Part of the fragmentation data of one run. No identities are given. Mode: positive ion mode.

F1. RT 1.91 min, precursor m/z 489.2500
mz_values = np.array([215.113, 229.131, 247.106, 243.111, 197.101, 102.010, 148.026, 86.048, 129.028, 130.012, 199.043, 129.063, 83.995, 70.012, 225.097, 171.044, 72.030, 216.120, 244.116, 245.058, 328.104, 302.156, 181.103, 132.065, 84.031, 182.012, 226.095, 248.114])
intensity_values = np.array([1000, 420, 312, 194, 187, 172, 164, 158, 129, 120, 109, 104, 102, 95, 89, 88, 83, 71, 71, 61, 59, 58, 53, 52, 51, 51, 48, 47])

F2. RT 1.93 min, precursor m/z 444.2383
mz_values = np.array([244.107, 147.041, 130.011, 173.099, 102.011, 227.077, 245.111, 70.014, 241.060, 115.045, 199.081, 83.997, 344.169, 169.100, 142.051, 129.065, 197.100, 229.094, 171.079, 195.051, 168.033, 120.040, 246.110, 163.008, 159.994, 228.082, 84.032, 247.068])
intensity_values = np.array([1000, 475, 267, 234, 195, 174, 109, 77, 70, 67, 64, 57, 53, 52, 50, 49, 44, 43, 42, 41, 40, 37, 33, 33, 29, 29, 29, 29])

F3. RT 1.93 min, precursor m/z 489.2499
mz_values = np.array([215.114, 229.130, 243.111, 247.107, 86.049, 148.025, 197.101, 216.117, 72.029, 129.028, 102.010, 70.014, 147.041, 130.010, 198.106, 133.024, 83.996, 244.112, 170.087, 182.016, 129.064, 199.041, 199.080, 225.100, 227.080, 185.138, 141.029, 373.160])
intensity_values = np.array([1000, 372, 294, 283, 218, 212, 167, 142, 136, 121, 120, 99, 93, 91, 87, 79, 67, 62, 62, 61, 58, 57, 54, 54, 51, 51, 47, 44])

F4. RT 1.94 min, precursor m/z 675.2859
mz_values = np.array([332.131, 235.070, 245.054, 185.062, 333.136, 70.013, 344.133, 199.043, 102.011, 157.064, 340.132, 334.134, 217.045, 314.126, 201.097, 236.081, 148.035, 431.199, 129.063, 413.180, 365.125, 366.108, 466.209, 314.091, 329.131, 227.040, 315.120])
intensity_values = np.array([1000, 262, 253, 173, 155, 86, 84, 52, 48, 48, 43, 41, 34, 34, 34, 34, 31, 30, 28, 28, 27, 27, 25, 24, 24, 24, 24])

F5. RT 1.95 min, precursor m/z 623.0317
mz_values = np.array([623.032, 540.002, 477.983, 558.013, 475.987, 455.981, 393.959, 415.963, 413.966, 541.006, 331.939, 351.946, 457.977, 289.925, 353.942])
intensity_values = np.array([1000, 870, 321, 311, 200, 170, 160, 129, 119, 96, 86, 62, 52, 49, 46])

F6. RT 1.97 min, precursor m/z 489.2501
mz_values = np.array([215.113, 229.132, 247.107, 197.101, 148.026, 86.049, 243.111, 182.016, 216.119, 129.028, 83.998, 195.048, 225.097, 328.101, 130.010, 102.012, 183.117, 147.042, 310.086, 72.029, 185.137, 87.052, 245.053, 277.085, 230.133, 244.112, 70.013, 129.063])
intensity_values = np.array([1000, 357, 347, 217, 206, 199, 197, 167, 153, 120, 100, 99, 97, 96, 94, 94, 81, 72, 65, 64, 62, 51, 47, 47, 47, 45, 41, 40])

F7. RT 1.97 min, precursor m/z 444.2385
mz_values = np.array([244.107, 147.040, 173.097, 130.013, 83.996, 86.048, 245.109, 102.010, 70.014, 227.079, 241.060, 258.086, 142.050, 131.016, 199.079, 103.014, 201.064, 148.045, 228.080, 253.034, 149.062, 129.063, 299.114, 229.094, 176.045, 352.113, 341.213, 171.081])
intensity_values = np.array([1000, 730, 399, 368, 303, 174, 169, 156, 139, 137, 134, 120, 109, 95, 93, 92, 88, 78, 77, 77, 68, 68, 66, 65, 60, 59, 57, 56])

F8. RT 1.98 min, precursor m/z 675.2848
mz_values = np.array([332.130, 245.054, 185.061, 235.070, 333.135, 157.063, 129.063, 344.131, 314.122, 227.042, 334.145, 134.008, 542.205, 236.070, 244.069, 217.058, 199.040, 148.027, 365.125, 83.999, 244.108, 345.138, 169.103, 398.012, 389.180, 254.098, 262.075, 442.177])
intensity_values = np.array([1000, 310, 240, 207, 125, 99, 84, 83, 77, 67, 65, 64, 62, 60, 58, 58, 51, 50, 50, 49, 48, 45, 41, 40, 40, 39, 39, 38])

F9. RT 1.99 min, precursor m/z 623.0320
mz_values = np.array([623.032, 540.002, 477.984, 558.014, 475.988, 393.960, 455.980, 413.967, 415.963, 541.005, 331.938, 351.947, 289.926, 457.975, 353.943, 478.984, 287.929])
intensity_values = np.array([1000, 906, 322, 320, 204, 196, 161, 125, 104, 100, 92, 78, 51, 51, 42, 40, 38])

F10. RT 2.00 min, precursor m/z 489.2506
mz_values = np.array([215.113, 197.102, 247.107, 243.110, 148.026, 229.131, 83.996, 72.030, 102.010, 182.015, 129.063, 86.049, 216.115, 226.091, 129.027, 230.134, 185.136, 147.040, 130.010, 342.194, 101.025, 199.040, 225.100, 203.070, 181.033, 198.106, 248.108, 170.086])
intensity_values = np.array([1000, 457, 388, 350, 262, 262, 227, 164, 160, 160, 131, 111, 110, 108, 98, 91, 90, 81, 78, 77, 69, 67, 64, 61, 61, 61, 61, 58])

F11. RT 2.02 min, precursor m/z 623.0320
mz_values = np.array([623.032, 540.003, 477.983, 558.014, 475.988, 393.960, 455.981, 413.968, 415.964, 541.005, 331.939, 351.949, 457.980, 289.924, 395.959, 353.943])
intensity_values = np.array([1000, 833, 331, 311, 193, 168, 157, 121, 108, 83, 82, 72, 51, 48, 43, 42])

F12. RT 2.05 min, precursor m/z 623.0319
mz_values = np.array([623.032, 540.002, 477.983, 558.014, 393.961, 475.988, 455.980, 415.963, 413.967, 541.006, 331.939, 351.946, 457.977, 289.924])
intensity_values = np.array([1000, 788, 281, 271, 159, 151, 138, 107, 90, 88, 82, 60, 49, 40])

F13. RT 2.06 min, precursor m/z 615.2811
mz_values = np.array([247.089, 615.280, 369.165, 240.111, 248.092, 129.063, 150.023, 351.154, 209.066, 466.225, 358.131, 249.088, 222.101, 370.169, 376.145, 181.068, 352.156, 286.122, 341.171, 70.013, 195.083, 333.140, 484.237, 323.160])
intensity_values = np.array([1000, 287, 164, 158, 142, 129, 95, 92, 82, 60, 57, 48, 45, 43, 41, 39, 36, 35, 31, 31, 23, 22, 21, 20])

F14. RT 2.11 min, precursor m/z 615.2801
mz_values = np.array([247.089, 615.280, 369.166, 240.111, 129.063, 248.092, 351.153, 150.024, 209.065, 222.099, 249.087, 181.067, 286.121, 70.013, 370.168, 466.223, 358.130, 376.143, 352.156, 333.142, 241.116, 195.084, 341.169])
intensity_values = np.array([1000, 258, 181, 154, 138, 125, 113, 94, 75, 68, 52, 50, 49, 44, 39, 37, 36, 30, 27, 26, 26, 26, 21])

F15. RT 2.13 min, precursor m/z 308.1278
mz_values = np.array([129.064, 240.112, 222.099, 84.033, 70.013, 286.121, 181.067, 268.109, 102.012, 205.068, 209.066, 132.994, 199.079, 223.100, 130.012, 83.996, 227.085, 195.085, 181.105, 130.063, 104.010, 284.128, 152.966, 171.064, 194.968, 98.932, 194.105, 177.070])
intensity_values = np.array([1000, 581, 428, 295, 268, 228, 201, 174, 170, 163, 152, 147, 141, 132, 115, 112, 111, 92, 82, 79, 74, 73, 72, 70, 68, 65, 64, 59])

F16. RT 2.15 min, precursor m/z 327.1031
mz_values = np.array([229.131, 248.070, 303.101, 104.011, 83.997, 314.087, 294.096, 295.085, 129.064, 199.080, 195.087, 84.033, 102.011, 296.079, 112.034, 327.105, 139.965, 70.013, 181.067, 239.069, 297.063, 213.028, 262.072, 222.098, 257.081, 209.065, 240.120, 315.089])
intensity_values = np.array([1000, 594, 292, 287, 283, 282, 242, 238, 214, 214, 198, 190, 180, 157, 150, 150, 146, 141, 133, 126, 124, 123, 122, 117, 117, 112, 109, 105])

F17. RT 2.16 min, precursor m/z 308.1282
mz_values = np.array([129.063, 240.112, 84.033, 222.101, 70.013, 195.083, 209.069, 83.997, 286.123, 132.995, 150.026, 130.069, 205.073, 199.080, 181.067, 268.107, 139.048, 130.011, 181.103, 116.030, 266.130, 104.009, 156.047, 157.065, 71.016, 226.092, 213.094, 102.012])
intensity_values = np.array([1000, 518, 420, 409, 267, 267, 226, 206, 172, 146, 140, 139, 129, 128, 124, 113, 98, 95, 69, 68, 65, 62, 55, 55, 54, 54, 53, 50])

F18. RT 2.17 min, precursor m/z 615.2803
mz_values = np.array([247.089, 615.281, 369.165, 240.112, 248.092, 129.064, 351.153, 150.023, 209.066, 222.099, 181.067, 249.087, 286.122, 70.013, 466.223, 370.167, 195.085, 358.131, 376.143, 352.157, 341.168, 333.142, 323.157])
intensity_values = np.array([1000, 245, 189, 157, 134, 126, 112, 94, 76, 60, 47, 46, 46, 45, 45, 36, 35, 32, 27, 25, 24, 23, 22])

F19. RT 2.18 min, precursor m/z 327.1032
mz_values = np.array([229.131, 248.073, 129.063, 181.067, 294.093, 296.075, 70.013, 84.032, 314.083, 83.995, 230.136, 199.079, 304.093, 303.099, 297.060, 209.064, 301.053, 239.064, 104.009, 273.053, 295.089, 255.044, 203.005, 98.013, 230.062, 126.015, 270.098, 166.979])
intensity_values = np.array([1000, 426, 340, 305, 239, 230, 214, 194, 183, 180, 178, 174, 138, 136, 114, 109, 109, 108, 108, 99, 96, 92, 86, 80, 77, 69, 66, 64])

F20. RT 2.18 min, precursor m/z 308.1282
mz_values = np.array([129.063, 240.111, 222.100, 70.013, 195.085, 84.031, 209.065, 205.069, 139.049, 199.079, 284.124, 286.121, 83.996, 268.108, 181.070, 150.023, 111.050, 130.012, 275.119, 223.084, 132.991, 171.064, 130.067, 245.067, 104.009, 242.105, 116.031, 110.028])
intensity_values = np.array([1000, 481, 451, 266, 228, 217, 199, 166, 160, 153, 142, 140, 121, 121, 101, 100, 94, 94, 75, 72, 68, 67, 60, 57, 56, 54, 52, 51])

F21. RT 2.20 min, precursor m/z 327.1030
mz_values = np.array([229.130, 70.013, 230.137, 248.068, 129.063, 83.997, 84.033, 181.067, 314.083, 195.088, 98.016, 303.098, 296.078, 239.069, 199.082, 120.039, 255.043, 104.010, 283.039, 304.095, 295.089, 253.068, 209.067, 102.012, 130.014, 141.065, 286.077, 72.030])
intensity_values = np.array([1000, 265, 253, 214, 185, 155, 114, 99, 92, 85, 79, 79, 78, 77, 75, 70, 69, 68, 64, 58, 54, 52, 50, 40, 39, 39, 39, 38])

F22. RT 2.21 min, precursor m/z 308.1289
mz_values = np.array([129.064, 240.112, 222.099, 102.010, 70.014, 195.085, 181.069, 83.996, 223.096, 84.034, 209.067, 268.111, 164.060, 139.052, 241.117, 199.077, 110.029, 156.043, 205.072, 206.076, 284.126, 104.007, 286.117, 196.086, 194.099, 132.993, 186.995, 144.046])
intensity_values = np.array([1000, 479, 391, 214, 180, 168, 163, 160, 157, 151, 146, 134, 119, 117, 112, 107, 105, 96, 93, 89, 87, 85, 84, 81, 73, 72, 64, 60])

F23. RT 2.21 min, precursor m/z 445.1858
mz_values = np.array([130.011, 102.010, 83.996, 147.041, 142.050, 244.107, 169.100, 241.060, 173.097, 129.064, 213.060, 72.028, 131.015, 167.049, 197.106, 258.091, 84.031, 70.012, 195.052, 174.102, 129.030, 175.091, 247.109, 183.120, 156.042, 242.063, 299.106, 227.082])
intensity_values = np.array([1000, 549, 465, 443, 338, 270, 205, 193, 180, 143, 132, 105, 99, 98, 86, 83, 73, 72, 70, 69, 68, 67, 64, 62, 62, 61, 59, 58])

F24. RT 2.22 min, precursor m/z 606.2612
mz_values = np.array([203.076, 245.054, 231.075, 217.056, 346.111, 475.164, 243.113, 140.034, 328.098, 185.061, 376.160, 358.148, 246.058, 298.124, 102.011, 227.044, 447.165, 232.077, 132.065, 347.116, 606.260, 181.032, 199.043, 83.995, 244.105, 197.103, 168.032, 204.077])
intensity_values = np.array([1000, 837, 830, 640, 603, 288, 282, 189, 164, 152, 141, 140, 116, 115, 115, 115, 109, 103, 93, 90, 90, 85, 85, 82, 81, 81, 78, 76])

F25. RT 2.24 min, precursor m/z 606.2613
mz_values = np.array([203.076, 245.054, 217.057, 346.110, 231.074, 243.113, 475.163, 328.099, 185.061, 606.260, 102.010, 358.147, 140.034, 199.045, 347.116, 376.162, 246.059, 310.090, 227.043, 232.076, 204.078, 213.062, 197.097, 181.030, 218.059, 129.064, 447.164, 83.998])
intensity_values = np.array([1000, 732, 610, 563, 495, 241, 167, 151, 149, 135, 114, 113, 108, 106, 94, 86, 85, 84, 81, 81, 81, 79, 76, 74, 71, 69, 69, 60])

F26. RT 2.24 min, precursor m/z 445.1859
mz_values = np.array([130.012, 147.041, 102.011, 241.060, 83.996, 142.051, 169.102, 197.102, 258.087, 213.062, 195.049, 240.075, 244.105, 129.025, 167.050, 256.108, 86.049, 84.032, 101.026, 211.120, 185.067, 227.081, 330.160, 72.029, 170.107, 245.091, 201.098, 299.104])
intensity_values = np.array([1000, 762, 614, 495, 468, 360, 352, 191, 186, 141, 135, 124, 121, 121, 106, 103, 102, 102, 98, 98, 96, 89, 87, 83, 82, 78, 77, 76])

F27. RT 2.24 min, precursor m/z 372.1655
mz_values = np.array([197.100, 148.025, 83.996, 86.049, 130.012, 102.010, 155.050, 129.027, 129.062, 141.030, 127.049, 152.071, 70.013, 84.034, 247.912, 149.027, 120.042, 209.062, 195.086, 261.126, 240.114, 336.115, 226.135, 128.030, 198.102, 110.018, 181.064, 175.085])
intensity_values = np.array([1000, 631, 498, 479, 371, 264, 235, 197, 110, 100, 99, 96, 92, 89, 83, 64, 61, 56, 55, 54, 54, 53, 52, 52, 52, 51, 49, 47])

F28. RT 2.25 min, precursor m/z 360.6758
mz_values = np.array([110.029, 129.064, 116.029, 84.033, 226.095, 176.089, 251.128, 156.043, 163.044, 355.151, 289.141, 86.048, 70.014, 253.108, 104.989, 111.032, 317.086, 102.012, 166.030, 235.097, 337.137, 197.101, 244.106, 181.030, 155.047, 227.046, 83.995, 223.132])
intensity_values = np.array([1000, 988, 955, 389, 321, 268, 253, 250, 191, 188, 176, 149, 145, 139, 129, 126, 125, 120, 110, 110, 109, 107, 107, 103, 101, 98, 96, 94])

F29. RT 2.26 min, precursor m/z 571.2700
mz_values = np.array([187.078, 268.074, 569.292, 227.081, 286.086, 201.096, 324.140, 340.171, 110.029, 472.233, 240.076, 367.147, 70.013, 133.023, 246.122, 130.012, 199.079, 185.026, 188.081, 258.091, 72.030, 269.075, 215.113, 244.105, 195.081, 185.064, 552.261, 102.012])
intensity_values = np.array([1000, 540, 424, 317, 294, 197, 172, 164, 154, 148, 129, 126, 122, 113, 111, 107, 91, 90, 85, 84, 79, 75, 74, 69, 67, 65, 62, 61])

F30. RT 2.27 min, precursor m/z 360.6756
mz_values = np.array([110.029, 129.064, 116.029, 84.032, 176.088, 226.095, 235.094, 86.048, 289.142, 156.042, 181.031, 251.129, 70.013, 83.995, 299.075, 166.028, 163.043, 223.131, 130.067, 253.111, 337.138, 360.675, 111.032, 207.122, 244.107, 139.013, 355.151, 317.083])
intensity_values = np.array([1000, 877, 667, 245, 218, 173, 164, 145, 144, 144, 135, 134, 132, 125, 115, 115, 103, 91, 85, 84, 78, 75, 74, 70, 69, 61, 59, 59])

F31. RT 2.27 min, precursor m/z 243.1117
mz_values = np.array([83.996, 86.048, 98.931, 116.945, 129.028, 134.959, 197.102, 200.990, 152.972, 157.980, 182.977, 185.965, 132.062, 85.000, 120.039, 130.027, 141.981, 110.028, 112.000, 91.007, 200.955, 214.996, 127.009, 136.994, 156.998, 198.101, 100.964, 113.063])
intensity_values = np.array([1000, 969, 530, 349, 309, 219, 187, 156, 148, 132, 123, 123, 112, 100, 67, 48, 46, 43, 43, 41, 40, 40, 39, 39, 39, 38, 37, 37])

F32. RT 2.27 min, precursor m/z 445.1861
mz_values = np.array([130.012, 102.011, 147.041, 241.060, 83.996, 142.050, 169.100, 197.102, 86.049, 330.151, 110.029, 201.096, 183.121, 258.088, 242.064, 233.088, 129.028, 120.038, 131.013, 148.024, 129.065, 259.072, 70.014, 148.040, 243.109, 244.107, 84.033, 195.047])
intensity_values = np.array([1000, 661, 445, 424, 411, 334, 260, 205, 172, 169, 145, 130, 111, 90, 84, 82, 77, 77, 74, 70, 64, 61, 58, 55, 55, 52, 50, 50])

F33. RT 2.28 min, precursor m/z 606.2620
mz_values = np.array([203.076, 245.054, 217.055, 231.075, 346.110, 129.063, 244.071, 243.111, 603.296, 132.063, 102.010, 343.147, 373.126, 133.023, 475.163, 328.100, 169.065, 147.041, 356.096, 201.094, 213.062, 258.088, 227.045, 244.108, 199.046, 606.264, 472.194, 197.103])
intensity_values = np.array([1000, 766, 728, 646, 584, 475, 439, 321, 294, 291, 265, 251, 206, 175, 173, 169, 167, 160, 152, 143, 140, 137, 132, 132, 127, 127, 119, 118])

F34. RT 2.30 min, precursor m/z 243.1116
mz_values = np.array([83.996, 86.049, 98.931, 197.101, 116.946, 134.959, 129.026, 132.065, 200.988, 152.973, 87.053, 185.968, 156.995, 167.951, 141.066, 84.041, 69.017, 200.952, 139.969])
intensity_values = np.array([1000, 513, 329, 248, 177, 108, 81, 81, 75, 50, 39, 31, 28, 27, 26, 26, 23, 22, 22])

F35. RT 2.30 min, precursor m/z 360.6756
mz_values = np.array([110.029, 129.064, 116.029, 215.114, 86.049, 289.141, 226.096, 84.032, 235.098, 176.087, 197.101, 251.129, 156.043, 337.138, 166.031, 70.013, 355.148, 181.031, 163.043, 244.108, 221.117, 253.108, 299.073, 83.996, 207.124, 317.088, 233.118, 360.676])
intensity_values = np.array([1000, 964, 733, 402, 252, 247, 239, 234, 209, 187, 180, 175, 174, 123, 122, 120, 115, 109, 96, 92, 91, 90, 90, 89, 83, 78, 66, 64])

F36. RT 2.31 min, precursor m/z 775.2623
mz_values = np.array([677.283, 417.188, 282.089, 431.151, 775.262, 261.070, 560.197, 658.179, 399.177, 413.140, 542.188, 659.274, 330.101, 233.071, 256.073, 678.282, 300.102, 428.081, 432.154, 229.096, 561.206, 104.009, 411.140, 312.086, 264.078, 640.172, 400.185, 373.161])
intensity_values = np.array([1000, 695, 634, 630, 594, 589, 503, 469, 433, 432, 352, 347, 345, 312, 312, 310, 309, 308, 298, 292, 260, 251, 208, 200, 196, 195, 181, 177])

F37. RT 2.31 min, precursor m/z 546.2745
mz_values = np.array([187.042, 300.139, 86.049, 247.107, 159.042, 185.135, 148.025, 213.133, 272.141, 141.031, 244.106, 215.114, 230.090, 301.141, 399.215, 188.044, 199.081, 371.218, 441.659, 226.093, 197.101, 213.060, 243.112, 130.011, 70.013, 102.011, 373.158, 189.048])
intensity_values = np.array([1000, 749, 744, 646, 472, 362, 308, 197, 191, 119, 106, 99, 99, 97, 91, 91, 70, 69, 69, 68, 64, 62, 56, 51, 50, 50, 47, 42])

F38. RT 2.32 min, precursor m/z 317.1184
mz_values = np.array([149.025, 104.989, 142.050, 148.026, 130.010, 83.995, 98.932, 194.970, 130.026, 150.028, 72.029, 134.957, 292.969, 102.011, 116.943, 129.065, 86.050, 105.994, 84.032, 110.030, 143.052, 197.103, 167.056, 176.961, 187.083, 198.102, 81.019, 73.033])
intensity_values = np.array([1000, 393, 292, 155, 120, 115, 110, 93, 92, 88, 84, 71, 71, 69, 58, 47, 42, 37, 36, 34, 33, 33, 30, 28, 27, 27, 26, 25])

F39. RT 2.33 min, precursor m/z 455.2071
mz_values = np.array([215.113, 70.013, 216.117, 167.049, 169.101, 83.996, 213.062, 195.048, 241.059, 102.011, 292.113])
intensity_values = np.array([1000, 128, 111, 82, 76, 63, 61, 56, 36, 32, 26])

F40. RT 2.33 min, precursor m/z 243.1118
mz_values = np.array([83.996, 86.048, 197.100, 98.930, 116.944, 134.960, 139.966, 141.067, 169.100, 132.062, 182.976, 129.026, 185.965, 85.000, 113.066, 157.978, 152.075, 121.950, 113.028, 175.991, 138.951, 154.041, 152.976, 200.991, 194.967, 70.011, 158.960, 130.031])
intensity_values = np.array([1000, 631, 335, 300, 263, 179, 118, 102, 102, 90, 89, 87, 71, 54, 49, 45, 44, 42, 41, 41, 39, 39, 36, 35, 34, 33, 31, 30])

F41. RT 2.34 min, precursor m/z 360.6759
mz_values = np.array([110.029, 129.064, 116.030, 299.075, 163.043, 176.088, 289.142, 215.114, 251.128, 156.043, 317.085, 70.013, 337.138, 235.096, 253.108, 226.095, 244.106, 166.030, 83.997, 86.048, 84.032, 158.063, 355.151, 181.031, 360.678, 197.100, 223.132, 351.238])
intensity_values = np.array([1000, 931, 715, 218, 206, 200, 185, 182, 179, 176, 170, 163, 160, 158, 157, 156, 152, 150, 148, 141, 139, 134, 124, 108, 108, 98, 95, 79])

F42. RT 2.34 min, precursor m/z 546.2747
mz_values = np.array([86.048, 185.136, 187.042, 300.138, 215.114, 159.043, 393.166, 247.107, 442.156, 175.087, 213.135, 148.025, 213.059, 70.013, 272.142, 141.030, 304.146, 245.091, 212.076, 197.100, 230.092, 129.063, 504.238, 173.098, 244.103, 116.030, 399.213, 115.044])
intensity_values = np.array([1000, 805, 754, 666, 524, 446, 393, 386, 380, 319, 289, 285, 223, 221, 212, 196, 191, 186, 147, 141, 136, 136, 133, 130, 123, 117, 116, 116])

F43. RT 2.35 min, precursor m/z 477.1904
mz_values = np.array([477.189, 378.116, 215.114, 237.098, 379.120, 263.043, 281.058, 412.095, 235.044, 465.161, 394.082, 138.017, 216.116, 287.038, 366.086, 447.145, 238.100, 393.098, 70.013, 315.032, 289.088, 466.162, 213.062, 140.033, 102.012, 297.025, 380.123, 195.048])
intensity_values = np.array([1000, 764, 480, 375, 153, 153, 139, 137, 96, 94, 75, 73, 68, 63, 59, 56, 56, 45, 44, 43, 42, 39, 37, 34, 33, 30, 28, 28])

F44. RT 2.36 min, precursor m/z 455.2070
mz_values = np.array([215.113, 70.013, 216.117, 167.050, 169.102, 195.048, 213.061, 83.996, 241.060, 102.011, 292.112, 181.066, 129.028])
intensity_values = np.array([1000, 144, 114, 78, 76, 69, 64, 63, 38, 36, 24, 22, 21])

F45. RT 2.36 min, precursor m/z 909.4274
mz_values = np.array([215.114, 455.207, 216.117, 456.210, 338.121, 583.270, 332.130, 437.197])
intensity_values = np.array([1000, 382, 113, 104, 61, 35, 27, 23])

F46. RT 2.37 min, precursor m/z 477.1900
mz_values = np.array([477.190, 378.116, 215.114, 237.098, 412.093, 263.044, 379.120, 235.046, 281.056, 70.013, 138.015, 216.117, 366.086, 465.160, 315.035, 129.064, 447.146, 394.081, 169.100, 269.024, 287.038, 297.021, 238.103, 413.098, 264.047, 466.159, 102.011, 360.110])
intensity_values = np.array([1000, 796, 583, 435, 160, 146, 136, 128, 125, 91, 87, 87, 82, 76, 65, 61, 60, 52, 43, 43, 42, 42, 42, 39, 36, 35, 35, 35])

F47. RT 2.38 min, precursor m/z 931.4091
mz_values = np.array([477.190, 478.193, 215.114, 479.197, 475.232, 455.211, 493.158])
intensity_values = np.array([1000, 237, 109, 48, 32, 30, 23])

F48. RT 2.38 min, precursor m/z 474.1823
mz_values = np.array([215.113, 378.116, 237.098, 215.076, 412.093, 245.053, 263.045, 245.091, 217.057, 216.116, 281.055, 70.013, 129.063, 379.118, 201.097, 381.142, 102.010, 427.146, 229.131, 344.131, 227.080, 465.164, 235.046, 86.048, 243.115, 376.166, 187.077, 83.996])
intensity_values = np.array([1000, 749, 471, 169, 157, 132, 125, 118, 115, 111, 111, 107, 97, 97, 93, 92, 91, 85, 84, 83, 79, 77, 75, 62, 56, 54, 54, 51])

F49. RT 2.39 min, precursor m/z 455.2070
mz_values = np.array([215.114, 70.013, 216.118, 167.049, 169.102, 195.048, 83.996, 213.062, 102.011, 241.059, 292.112, 181.066])
intensity_values = np.array([1000, 163, 121, 87, 70, 70, 65, 58, 38, 25, 21, 21])

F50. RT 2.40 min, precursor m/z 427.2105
mz_values = np.array([215.114, 140.034, 70.013, 216.117, 169.101, 185.062, 181.068, 264.113, 86.049, 167.050, 195.047, 209.067, 197.101, 102.012, 168.032, 139.049, 244.104, 213.058, 110.031])
intensity_values = np.array([1000, 172, 164, 92, 76, 71, 66, 41, 37, 36, 29, 25, 24, 23, 22, 22, 22, 21, 21])

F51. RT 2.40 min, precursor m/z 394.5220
mz_values = np.array([245.091, 110.030, 223.131, 120.040, 148.025, 70.013, 130.012, 251.129, 217.108, 102.011, 361.186, 246.094, 129.065, 83.996, 240.112, 392.172, 178.104, 84.032, 376.179, 235.069, 379.196, 224.132, 227.041, 187.077, 217.059, 86.049, 199.045, 157.062])
intensity_values = np.array([1000, 279, 252, 206, 153, 149, 117, 105, 91, 89, 87, 83, 79, 78, 66, 62, 58, 57, 56, 53, 50, 42, 37, 31, 31, 29, 29, 29])

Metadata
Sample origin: Pseudomonas fluorescens
MS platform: impact HD
Strain: DSM 106121
Medium: DSMZ medium 830
Setting: growth temperature 28 C
Extract: water
Title: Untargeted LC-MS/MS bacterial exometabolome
